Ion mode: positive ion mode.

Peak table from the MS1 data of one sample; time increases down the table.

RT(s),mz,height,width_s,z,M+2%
184,633.573,2.2e4,2,2,-
184,719.381,1.2e4,2,3,-
184,844.424,1.2e4,2,3,-
184,607.311,1.2e4,2,2,-
184,701.860,1.1e4,2,2,-
184,643.065,8.5e3,2,2,-
184,549.528,5.3e3,2,-,-
184,496.587,3.1e4,2,3,-
184,539.797,3.1e4,2,1,-
184,607.568,1.1e4,2,2,-
184,540.539,1.0e4,3,-,-
184,364.647,7.9e3,2,-,-
184,514.848,7.4e3,2,-,-
184,515.054,5.4e3,2,-,-
184,740.322,5.4e3,2,2,-
185,721.348,3.0e4,2,2,-
185,940.964,1.6e4,1,1,-
185,493.882,1.5e4,2,3,-
185,370.664,1.4e4,2,2,-
185,690.339,1.2e4,2,-,-
185,255.942,1.1e4,5,-,-
185,517.276,1.0e4,2,-,-
185,482.231,1.0e4,3,-,-
185,744.371,1.0e4,2,2,-
185,826.400,9.9e3,3,2,-
185,662.803,9.6e3,2,-,-
185,517.077,8.8e3,2,-,-
185,509.240,7.4e3,2,3,-
185,475.562,6.6e3,2,-,-
185,517.678,5.4e3,2,-,-
185,268.190,3.3e4,2,-,-
185,640.295,1.9e4,2,3,-
185,480.476,1.7e4,3,2,-
185,480.725,1.6e4,2,-,-
185,941.453,1.5e4,2,1,-
185,536.247,1.1e4,2,-,-
185,370.916,1.0e4,2,-,-
185,517.474,8.9e3,2,-,-
185,663.315,7.7e3,1,-,-
185,503.907,6.4e3,3,-,-
